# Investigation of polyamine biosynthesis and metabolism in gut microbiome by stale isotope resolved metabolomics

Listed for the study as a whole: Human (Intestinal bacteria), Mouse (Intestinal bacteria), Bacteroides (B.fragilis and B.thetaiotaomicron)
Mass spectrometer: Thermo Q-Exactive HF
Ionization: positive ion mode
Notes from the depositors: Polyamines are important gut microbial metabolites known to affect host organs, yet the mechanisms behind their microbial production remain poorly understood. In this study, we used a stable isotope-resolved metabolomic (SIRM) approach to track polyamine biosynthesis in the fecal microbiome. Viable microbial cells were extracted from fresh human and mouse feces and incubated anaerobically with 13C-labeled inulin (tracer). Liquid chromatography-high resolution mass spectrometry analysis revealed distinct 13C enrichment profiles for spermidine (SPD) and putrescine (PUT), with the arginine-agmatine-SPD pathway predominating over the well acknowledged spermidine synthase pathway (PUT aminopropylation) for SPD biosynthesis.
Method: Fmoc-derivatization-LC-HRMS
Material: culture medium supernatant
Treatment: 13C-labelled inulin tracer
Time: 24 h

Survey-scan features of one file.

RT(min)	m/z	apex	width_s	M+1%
4.20	135.044	9.4e5	6	-
4.20	87.081	9.0e5	45	-
4.20	130.123	5.5e5	4	-
4.21	137.132	1.0e6	38	-
4.21	130.065	4.4e5	7	-
4.22	385.218	5.1e5	5	-
4.23	91.040	1.6e6	3	-
4.24	130.154	7.1e5	11	-
4.24	115.112	1.3e6	63	-
4.26	114.091	2.8e6	13	-
4.26	136.021	1.9e6	5	-
4.26	153.102	5.7e5	5	14
4.26	81.070	2.5e6	6	-
4.26	299.088	6.2e5	4	14
4.27	564.358	4.9e5	5	29
4.28	116.107	8.8e5	7	9
4.28	169.141	2.1e6	5	-
4.28	128.116	1.8e6	5	-
4.28	187.152	1.2e6	6	-
4.28	158.154	6.6e5	6	-
4.28	354.159	5.6e5	5	-
4.28	198.176	4.6e5	5	-
4.29	245.184	2.5e6	5	-
4.29	263.195	2.1e6	6	-
4.29	235.200	2.0e6	5	-
4.29	203.147	1.8e6	5	-
4.29	199.179	1.7e6	6	-
4.29	216.186	1.4e6	5	-
4.29	304.191	1.3e6	6	-
4.29	188.192	1.2e6	6	-
4.29	326.263	1.1e6	7	-
4.29	156.138	1.1e6	5	-
4.29	127.112	8.5e5	118	-
4.29	299.235	7.6e5	6	-
4.29	162.121	7.0e5	5	-
4.29	328.128	6.6e5	5	-
4.29	168.138	6.2e5	5	-
4.29	182.190	5.7e5	6	16
4.30	282.209	1.0e6	5	-
4.30	202.143	6.0e5	5	-
4.30	234.197	5.9e5	5	-
4.31	81.070	2.3e6	3	-
4.31	101.096	1.7e6	8	-
4.31	89.042	1.2e6	2	-
4.31	263.084	6.2e5	8	-
4.31	119.033	5.3e5	2	-
4.32	97.102	6.2e5	66	-
4.32	136.021	1.9e6	7	-
4.32	149.045	6.1e5	8	-
4.34	118.040	2.2e6	2	-
4.34	139.112	1.6e6	17	-
4.34	119.033	1.4e6	5	-
4.34	114.091	2.7e6	2	-
4.34	526.330	8.0e5	4	23
4.35	87.045	1.4e6	7	4
4.35	95.086	7.5e5	30	-
4.36	373.303	4.5e5	5	-
4.36	151.042	4.4e5	7	-
4.36	293.045	2.6e6	7	19
4.36	321.999	8.0e5	6	-
4.37	205.011	1.4e6	10	-
4.37	223.021	9.7e5	9	12
4.37	290.186	7.8e5	7	25
4.37	217.133	7.7e5	5	18
4.37	154.073	6.3e5	5	-
4.37	133.032	5.7e5	10	-
4.38	246.126	1.7e6	5	-
4.38	120.081	1.3e6	5	-
4.38	195.026	5.5e5	9	9
4.39	81.070	2.4e6	4	-
4.39	489.249	1.1e6	4	-
4.40	149.977	7.2e5	122	-
4.41	145.076	7.5e5	8	7
4.41	130.154	6.5e5	12	-
4.42	114.091	2.8e6	7	-
4.42	149.045	6.2e5	6	-
4.43	130.154	6.8e5	8	-
4.43	120.044	7.3e5	6	-
4.44	81.070	2.3e6	6	-
4.44	404.158	9.0e5	5	-
4.44	136.021	1.8e6	2	-
4.44	390.165	1.8e6	5	21
4.44	91.039	1.7e6	11	-
4.44	435.223	1.4e6	6	23
4.45	213.159	1.9e6	6	14
4.45	407.192	5.7e5	5	23
4.45	97.065	5.2e5	49	-
4.46	120.039	4.5e5	5	-
4.46	421.185	5.4e5	4	-
4.46	158.961	4.9e5	56	-
4.47	80.050	1.2e6	14	-
4.47	261.123	6.1e5	7	-
4.47	130.154	8.1e5	4	-
4.49	80.050	1.1e6	4	-
4.49	130.155	5.9e5	2	-
4.50	327.145	4.6e5	5	-
4.50	102.128	1.4e6	4	-
4.50	294.173	1.1e6	6	-
4.50	128.951	5.4e5	57	-
4.50	447.192	4.6e5	5	-
4.51	149.045	6.1e5	5	-
4.51	130.154	7.3e5	9	-
4.53	108.053	1.0e6	7	-
4.53	149.045	5.9e5	3	-
4.54	143.107	5.3e5	190	-
4.54	121.065	1.3e6	7	10
4.55	329.096	5.1e5	5	27
4.55	209.038	4.5e5	8	-
4.55	227.049	7.2e5	7	-
4.56	81.070	2.1e6	2	-
4.58	130.123	5.2e5	4	-
4.59	81.070	2.4e6	6	-
4.59	87.045	5.6e5	2	-
4.59	435.223	1.0e6	6	25
4.59	390.165	1.0e6	6	-
4.59	407.192	4.4e5	5	-
4.60	136.021	1.8e6	12	-
4.61	311.139	1.2e6	5	23
4.62	111.081	5.5e5	96	-
4.63	114.092	2.6e6	2	-
4.63	81.071	2.1e6	2	-
4.63	120.081	1.2e6	5	-
4.63	246.126	8.1e5	5	-
4.63	350.149	6.1e5	7	22
4.63	130.123	6.0e5	3	-
4.63	80.050	1.2e6	8	-
4.64	108.053	1.1e6	23	-
4.64	267.110	8.7e5	6	16
4.64	87.081	8.0e5	9	-
4.64	101.096	1.6e6	22	-
4.64	87.045	6.5e5	7	-
4.66	379.248	4.8e5	6	-
4.66	136.021	1.8e6	4	-
4.66	130.154	9.0e5	8	-
4.67	148.039	8.3e5	7	-
4.67	149.045	6.1e5	4	-
4.67	88.076	5.8e5	119	-
4.70	179.064	1.2e6	6	10
4.70	247.144	1.8e6	5	-
4.71	80.050	1.1e6	7	-
4.71	109.101	6.9e5	52	-
4.71	130.155	6.0e5	7	7
4.72	81.071	2.2e6	3	-
4.72	256.013	2.1e6	6	22
4.72	91.039	1.8e6	3	-
4.72	120.039	1.2e6	6	-
4.72	87.081	8.9e5	12	-
4.73	118.032	6.2e5	6	-
4.74	136.021	1.8e6	3	-
4.74	401.261	4.4e5	5	-
4.75	102.128	1.4e6	10	-
4.75	149.045	5.5e5	5	-
4.75	81.070	2.3e6	3	-
4.76	130.154	7.6e5	7	-
4.77	139.112	1.6e6	27	-
4.77	109.101	7.9e5	10	10
4.77	105.001	4.6e5	5	-
4.78	209.091	7.2e5	6	9
4.78	321.093	6.9e5	9	-
4.79	81.070	2.3e6	3	-
4.79	136.021	1.8e6	2	-
4.79	160.076	7.8e5	5	-
4.79	217.107	2.6e6	7	11
4.79	150.091	4.4e5	8	-
4.80	188.070	9.9e5	5	-
4.80	130.065	9.0e5	7	-
4.80	173.081	6.8e5	7	9
4.81	80.050	1.1e6	4	-
4.82	81.070	2.3e6	8	-
4.82	91.039	1.7e6	5	-
4.82	149.045	5.9e5	5	-
4.82	280.193	5.8e5	6	-
4.82	136.021	1.7e6	3	-
4.83	88.113	8.4e5	169	-
4.84	87.045	6.5e5	21	-
4.85	114.092	2.5e6	3	-
4.85	135.080	1.7e6	2	-
4.85	88.113	9.3e5	9	-
4.85	130.154	8.2e5	9	-
4.85	130.123	6.7e5	11	-
4.87	218.211	2.1e6	5	14
4.87	136.021	1.7e6	2	-
4.87	448.269	9.4e5	5	28
4.87	236.032	7.9e5	6	-
4.88	449.180	7.4e5	5	-
4.88	321.130	1.2e6	5	-
4.88	432.153	8.5e5	5	-
4.88	149.045	7.0e5	5	-
4.89	299.148	3.1e6	6	-
4.89	174.185	2.8e6	5	11
4.89	165.076	2.4e6	6	9
4.90	147.065	4.8e5	5	-
4.90	344.206	3.1e6	5	19
4.90	129.055	5.7e5	5	-
4.91	136.021	1.8e6	2	-
4.91	300.152	5.2e5	5	-
4.94	80.050	1.2e6	27	-
4.95	136.021	1.7e6	2	-
4.96	81.070	2.3e6	3	-
4.96	135.117	1.1e6	18	-
4.96	130.008	8.0e5	28	-
4.98	324.183	2.4e6	6	-
4.98	259.164	2.0e6	6	-
4.98	260.167	1.8e6	6	-
4.98	79.055	1.8e6	2	-
4.99	306.173	1.6e6	6	-
4.99	346.165	7.4e5	6	-
4.99	278.178	6.7e5	6	-
4.99	339.203	6.4e5	6	-
4.99	348.145	6.2e5	5	20
4.99	305.169	4.9e5	6	-
4.99	368.237	1.4e6	7	-
4.99	149.045	9.0e5	8	-
4.99	323.180	7.3e5	6	-
4.99	248.139	5.8e5	5	20
4.99	258.160	4.5e5	6	-
5.00	262.237	1.8e6	5	14
5.00	91.039	1.8e6	14	-
5.00	108.053	1.0e6	14	-
5.02	136.021	1.8e6	6	-
5.02	218.211	1.8e6	5	13
5.03	81.070	2.3e6	4	-
5.03	130.122	5.8e5	4	-
5.03	101.097	1.6e6	2	-
5.03	87.081	8.6e5	28	-
5.04	135.117	1.1e6	20	-
5.04	97.102	5.7e5	13	-
5.04	251.114	1.5e6	5	-
5.04	234.206	7.0e5	4	15
5.04	249.107	5.5e5	5	-
5.04	252.117	5.5e5	4	-
5.04	479.164	4.4e5	5	-
5.05	243.087	2.5e6	5	16
5.05	130.154	8.1e5	14	-
5.05	97.065	5.6e5	81	-
5.06	250.111	7.1e5	5	-
5.06	179.118	1.8e6	6	12
5.08	301.251	1.4e6	6	-
5.08	457.203	4.4e5	6	-
5.09	130.123	6.0e5	4	-
5.10	248.203	1.1e6	6	-
5.10	85.065	9.9e5	20	-
5.10	329.282	5.4e5	6	-
5.10	300.248	4.6e5	6	-
5.10	163.133	2.6e6	25	10
5.10	81.070	2.3e6	9	-
5.10	129.127	9.2e5	75	-
5.10	256.085	6.3e5	6	17
5.11	79.055	2.0e6	20	-
5.11	453.157	9.0e5	5	-
5.11	252.072	5.5e5	6	-
5.11	436.131	9.2e5	6	-
5.11	120.024	9.0e5	20	-
5.11	107.070	6.7e5	22	-
5.11	254.078	6.3e5	5	-
5.12	282.097	1.5e6	5	17
5.12	327.154	9.1e5	7	19
5.12	150.077	4.7e5	7	-
5.13	136.021	1.9e6	5	-
5.13	118.065	1.1e6	11	9
5.13	130.123	5.5e5	4	-
5.15	215.157	2.0e6	5	12
5.15	247.144	1.1e6	5	17
5.15	121.101	8.1e5	182	-
5.16	85.065	9.5e5	2	-
5.16	130.154	9.1e5	15	-
5.16	130.155	7.4e5	3	-
5.17	139.112	1.6e6	20	-
5.17	102.128	1.5e6	33	-
5.17	227.175	5.3e5	8	17
5.18	303.043	8.6e5	5	14
5.18	452.231	5.3e5	5	-
5.19	339.194	1.4e6	5	-
5.19	270.148	7.3e5	5	29
5.19	367.225	5.8e5	5	-
5.19	81.070	2.1e6	2	-
5.20	149.045	5.3e5	2	-
5.20	219.057	4.5e5	9	19
5.21	101.096	1.7e6	10	-
5.22	136.021	1.7e6	2	-
5.23	149.045	5.1e5	2	-
5.24	276.162	2.1e6	5	-
5.24	136.021	1.8e6	2	-
5.24	130.154	9.7e5	4	-
5.24	401.176	8.0e5	5	-
5.26	280.193	9.9e5	9	-
5.26	275.159	5.9e5	5	-
5.26	139.112	1.6e6	2	-
5.27	109.101	6.7e5	107	-
5.27	149.045	5.2e5	2	-
5.28	81.070	2.1e6	3	-
5.28	136.021	1.7e6	6	-
5.28	85.065	9.3e5	12	-
5.30	130.154	9.9e5	6	-
5.30	130.123	5.6e5	12	-
5.31	149.045	5.5e5	7	-
5.31	80.050	1.2e6	16	-
5.32	127.112	8.1e5	87	-
5.36	205.124	1.8e6	6	12
5.36	248.049	1.6e6	11	12
5.36	203.118	1.2e6	5	-
5.36	88.113	1.0e6	40	-
5.36	220.055	4.5e5	11	14
5.37	81.070	2.1e6	1	-
5.37	91.039	1.5e6	2	-
5.38	130.123	6.2e5	5	-
5.38	108.053	9.5e5	13	-
5.39	338.096	2.6e6	8	-
5.39	130.154	9.4e5	9	-
5.40	136.021	1.8e6	3	-
5.40	129.127	9.0e5	103	-
5.40	91.039	1.7e6	13	-
5.40	339.100	5.9e5	8	-
5.41	131.068	2.4e6	3	-
5.41	137.060	1.2e6	12	10
5.41	433.122	4.9e5	7	35
5.42	85.065	9.3e5	7	-
5.42	149.045	5.7e5	3	-
5.42	367.050	5.1e5	7	20
5.42	260.062	4.6e5	6	22
5.42	258.056	4.7e5	7	-
5.42	353.065	4.7e5	7	-
5.43	356.107	1.1e6	8	20
5.43	160.076	8.8e5	7	-
5.43	167.118	4.5e5	6	-
5.43	81.070	2.2e6	7	-
5.43	108.053	1.1e6	9	-
5.43	146.060	6.9e5	6	-
5.44	162.091	2.8e6	5	-
5.44	276.162	1.3e6	5	-
5.45	198.149	6.5e5	5	-
5.45	238.065	6.1e5	12	-
5.45	266.060	5.8e5	12	-
5.46	130.123	5.2e5	5	-
5.48	131.068	2.0e6	4	11
5.48	300.170	1.2e6	8	-
5.48	83.086	6.7e5	21	-
5.48	87.045	6.6e5	17	-
5.49	227.175	8.7e5	6	14
5.50	136.021	1.8e6	8	-
5.51	81.070	2.2e6	5	-
5.51	481.152	9.4e5	5	-
5.51	260.167	7.5e5	6	-
5.52	130.122	5.6e5	4	-
5.53	135.117	1.2e6	16	-
5.53	277.174	8.8e5	7	-
5.53	464.125	7.1e5	5	-
5.54	431.197	1.1e6	5	-
5.54	85.065	9.0e5	5	-
5.54	430.194	4.7e5	4	-
5.55	429.190	7.4e5	5	-
5.55	102.128	1.5e6	12	-
5.55	130.154	9.8e5	14	-
5.56	334.154	8.2e5	5	26
5.56	144.138	6.1e5	9	-
5.56	449.180	4.7e5	6	-
5.57	149.045	5.7e5	7	-
5.58	215.174	5.0e5	5	-
5.58	296.216	4.9e5	6	-
5.59	343.147	2.7e6	5	21
5.59	81.070	2.3e6	4	-
5.59	261.179	2.1e6	5	-
5.59	297.220	1.7e6	6	-
5.59	233.185	1.2e6	5	-
5.59	278.187	9.9e5	5	-
5.59	244.172	9.3e5	5	-
5.59	325.251	7.9e5	5	-
5.59	130.123	6.1e5	5	-
5.59	156.138	5.1e5	6	-
5.59	302.175	8.8e5	5	-
5.59	203.147	8.5e5	5	-
5.59	185.136	5.9e5	5	-
5.60	87.045	6.3e5	13	-
5.60	317.222	2.1e6	5	22
5.60	102.128	1.6e6	4	-
5.60	289.991	1.1e6	5	11
5.60	325.190	6.1e5	6	30
5.61	136.021	1.8e6	6	-
5.61	80.050	1.2e6	4	-
5.61	130.155	8.6e5	12	-
5.62	287.985	6.7e5	5	22
5.63	120.024	7.0e5	45	-
5.64	130.008	6.5e5	45	-
5.65	130.123	5.3e5	4	-
5.65	457.186	5.0e5	5	-
5.66	158.003	1.9e6	44	-
5.66	136.021	1.7e6	5	-
5.66	387.160	7.4e5	5	-
5.66	118.086	6.4e5	280	-
5.66	161.096	4.4e5	403	-
5.67	388.163	2.6e6	6	-
5.67	91.039	1.7e6	5	-
5.67	405.190	1.1e6	5	-
5.67	130.154	9.3e5	10	-
5.67	433.221	5.9e5	5	-
5.67	152.016	5.4e5	7	-
5.68	102.128	1.5e6	7	-
5.68	80.050	1.2e6	16	-
5.68	149.045	5.9e5	2	-
5.69	91.039	1.8e6	4	-
